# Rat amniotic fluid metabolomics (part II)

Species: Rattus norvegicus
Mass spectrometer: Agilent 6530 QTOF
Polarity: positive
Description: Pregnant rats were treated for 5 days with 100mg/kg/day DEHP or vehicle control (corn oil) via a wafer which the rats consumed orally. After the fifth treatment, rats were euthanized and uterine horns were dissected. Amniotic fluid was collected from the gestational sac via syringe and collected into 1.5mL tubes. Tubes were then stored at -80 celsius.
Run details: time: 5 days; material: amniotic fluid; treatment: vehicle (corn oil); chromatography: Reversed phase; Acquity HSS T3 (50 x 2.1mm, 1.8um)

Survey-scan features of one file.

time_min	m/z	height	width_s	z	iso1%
25.82	117.956	2.3e3	7	-	-
25.82	214.985	2.5e3	38	-	-
25.82	170.989	2.0e3	29	-	-
25.84	926.731	5.0e3	58	1	56
25.86	158.994	2.5e3	21	-	-
25.86	214.987	2.5e3	7	-	-
25.87	272.947	4.3e3	21	-	-
25.87	169.078	2.7e3	8	-	-
25.88	127.965	9.3e3	5	-	-
25.88	426.797	2.1e3	10	-	-
25.90	341.238	2.0e3	5	2	28
25.91	925.726	7.4e3	61	-	-
25.91	395.221	1.9e3	22	-	-
25.92	182.968	4.1e3	5	-	-
25.93	716.537	2.2e3	6	1	42
25.93	191.021	1.9e3	36	-	-
25.93	100.963	1.9e3	10	-	-
25.94	127.982	6.2e3	7	-	-
25.94	411.810	2.5e3	7	2	66
25.94	784.666	1.8e3	5	1	62
25.95	270.933	2.5e3	14	-	-
25.96	167.064	5.6e3	33	-	-
25.97	117.957	2.6e3	16	-	-
25.98	587.549	4.0e3	6	1	37
25.99	127.962	9.3e3	3	-	-
25.99	309.209	2.7e3	40	-	-
26.00	603.499	2.9e3	8	-	-
26.00	100.960	2.0e3	2	-	-
26.02	616.563	6.4e3	5	1	51
26.02	329.240	3.0e3	5	2	45
26.02	210.008	1.9e3	26	-	-
26.04	182.970	4.2e3	37	-	-
26.04	691.529	3.9e3	7	-	-
26.04	619.493	2.4e3	5	-	-
26.07	424.818	3.0e3	6	-	-
26.07	425.314	2.1e3	6	2	50
26.07	901.727	2.6e3	37	-	-
26.07	810.677	1.9e3	4	-	-
26.08	409.774	4.4e3	7	2	57
26.09	384.765	2.3e3	6	2	66
26.10	780.590	3.8e3	7	1	55
26.11	142.031	2.0e3	7	-	-
26.12	857.753	2.3e3	5	-	-
26.12	903.741	8.3e3	79	1	65
26.12	304.950	1.9e3	6	-	-
26.13	295.194	2.8e3	38	-	-
26.13	323.228	2.2e3	28	-	-
26.14	309.214	2.8e3	4	-	-
26.14	128.980	2.1e3	23	-	-
26.14	318.945	1.8e3	7	-	-
26.15	665.514	7.3e3	6	1	46
26.15	144.979	4.4e3	24	-	-
26.15	813.683	2.9e3	8	1	56
26.16	272.946	4.0e3	10	-	-
26.16	426.320	3.7e3	8	2	57
26.16	201.011	1.8e3	37	-	-
26.17	642.533	3.6e3	6	-	-
26.17	267.163	1.9e3	5	-	-
26.18	305.017	2.5e3	16	-	-
26.19	214.984	2.5e3	28	-	-
26.19	170.990	2.1e3	20	-	-
26.20	178.950	2.5e3	36	-	-
26.20	239.150	2.0e3	8	-	-
26.20	100.962	1.9e3	40	-	-
26.21	127.964	9.4e3	6	-	-
26.21	270.935	2.6e3	9	-	-
26.22	141.964	7.3e3	40	-	-
26.22	167.065	5.6e3	8	-	-
26.22	629.511	2.5e3	8	1	35
26.23	323.230	1.8e3	6	-	-
26.27	205.987	2.0e3	21	-	-
26.27	304.948	2.0e3	5	-	-
26.27	210.011	1.8e3	12	-	-
26.28	295.197	3.4e3	17	-	-
26.28	286.931	1.9e3	24	-	-
26.31	272.949	3.7e3	5	-	-
26.31	336.223	2.6e3	80	-	-
26.34	127.957	9.0e3	8	-	-
26.35	127.983	6.2e3	7	-	-
26.35	309.210	2.5e3	4	-	-
26.36	809.652	7.8e3	7	1	54
26.37	455.289	2.1e3	10	-	-
26.37	147.952	4.0e3	7	-	-
26.37	178.950	2.5e3	29	-	-
26.39	641.512	6.7e3	7	-	-
26.39	182.970	3.9e3	16	-	-
26.40	309.206	2.5e3	10	-	-
26.40	171.099	2.0e3	22	-	-
26.41	908.771	2.4e3	84	-	-
26.42	691.529	5.9e3	6	1	46
26.42	185.111	4.9e3	51	-	-
26.42	128.978	2.3e3	8	-	-
26.42	191.022	1.9e3	14	-	-
26.43	117.957	2.6e3	42	-	-
26.44	185.990	4.7e3	164	-	-
26.44	901.730	2.0e3	8	-	-
26.47	127.963	9.6e3	6	-	-
26.47	832.654	2.1e3	8	2	76
26.47	887.613	1.9e3	8	1	76
26.48	435.306	4.1e3	8	2	64
26.48	897.650	2.9e3	9	-	-
26.48	893.627	2.0e3	6	1	75
26.49	468.294	3.9e3	9	2	55
26.49	305.017	2.5e3	21	-	-
26.49	214.985	2.1e3	5	-	-
26.49	463.286	2.0e3	11	-	-
26.51	820.665	4.2e3	6	1	55
26.52	821.661	2.7e3	4	-	-
26.54	229.940	2.4e3	7	-	-
26.55	640.590	2.0e3	5	-	-
26.56	128.978	2.1e3	3	-	-
26.56	413.308	1.8e3	6	-	-
26.56	633.485	1.8e3	7	-	-
26.57	623.502	2.3e3	5	1	41
26.58	667.528	7.4e3	11	-	-
26.58	317.242	3.6e3	6	2	39
26.58	133.971	2.1e3	6	-	-
26.58	577.522	1.8e3	6	-	-
26.61	561.401	7.0e3	3	-	-
26.61	605.425	5.8e3	3	-	-
26.61	517.371	5.1e3	3	-	-
26.61	473.344	4.7e3	3	-	-
26.61	639.409	3.6e3	4	-	-
26.61	551.357	3.4e3	5	-	-
26.61	507.332	2.8e3	4	-	-
26.61	727.463	2.2e3	3	-	-
26.61	178.953	2.0e3	2	-	-
26.61	429.317	1.9e3	2	-	-
26.62	136.062	2.7e3	5	-	-
26.62	309.207	2.6e3	5	-	-
26.62	304.949	2.0e3	14	-	-
26.62	170.990	2.0e3	36	-	-
26.63	143.029	3.1e3	13	-	-
26.63	717.552	1.8e3	16	-	-
26.64	270.934	2.8e3	33	1	27
26.67	182.971	3.7e3	15	-	-
26.69	211.933	5.4e3	80	-	-
26.71	691.529	3.5e3	7	1	51
26.72	144.978	4.2e3	13	-	-
26.72	191.022	2.0e3	35	-	-
26.72	295.196	3.0e3	21	-	-
26.72	142.033	1.9e3	5	-	-
26.75	239.151	1.9e3	7	-	-
26.77	309.210	2.9e3	11	-	-
26.77	158.993	2.5e3	7	-	-
26.77	290.935	2.0e3	11	-	-
26.78	205.988	2.1e3	13	-	-
26.79	185.110	4.7e3	28	-	-
26.79	178.948	2.4e3	5	-	-
26.82	395.222	1.9e3	14	-	-
26.83	144.064	2.8e3	6	-	-
26.83	128.982	2.1e3	17	-	-
26.84	146.956	2.5e3	15	-	-
26.84	649.517	2.0e3	7	-	-
26.85	127.983	5.6e3	8	-	-
26.85	270.935	2.6e3	8	-	-
26.85	178.950	2.4e3	33	-	-
26.86	694.563	4.0e3	21	-	-
26.86	117.956	2.7e3	16	-	-
26.87	127.957	9.7e3	43	-	-
26.87	763.178	3.1e3	7	1	71
26.87	170.993	1.9e3	7	-	-
26.88	330.251	3.7e3	8	2	39
26.89	342.250	2.9e3	7	2	55
26.89	205.987	2.2e3	28	-	-
26.89	168.016	1.9e3	13	-	-
26.90	693.555	8.7e3	41	1	50
26.91	414.319	2.1e3	9	-	-
26.91	670.549	1.8e3	10	-	-
26.92	270.934	2.7e3	18	-	-
26.93	147.955	3.9e3	9	-	-
26.94	127.979	6.2e3	8	-	-
26.94	157.083	2.2e3	69	-	-
26.97	272.948	3.8e3	11	-	-
26.97	144.065	2.9e3	4	-	-
26.97	128.979	2.2e3	8	-	-
26.97	393.296	1.8e3	32	-	-
26.98	185.113	4.3e3	6	-	-
26.98	214.984	2.4e3	17	-	-
26.98	605.511	1.8e3	7	1	54
26.99	309.209	3.1e3	73	-	-
27.00	670.606	1.9e3	4	-	-
27.01	420.319	5.3e3	9	2	50
27.01	323.226	2.2e3	34	-	-
27.01	214.982	1.9e3	4	-	-
27.02	801.683	3.8e3	9	-	-
27.02	823.668	1.9e3	11	1	50
27.03	295.194	2.6e3	2	-	-
27.04	128.976	2.2e3	5	-	-
27.04	802.686	2.1e3	9	-	-
27.05	815.698	2.7e3	11	1	60
27.05	318.949	2.1e3	15	-	-
27.06	427.326	4.4e3	10	2	61
27.06	711.568	4.1e3	36	1	61
27.06	112.006	2.5e3	124	-	-
27.07	147.953	3.3e3	9	-	-
27.08	127.981	6.2e3	4	-	-
27.09	144.979	4.8e3	74	-	-
27.16	167.064	5.7e3	58	-	-
27.16	97.968	1.8e3	23	-	-
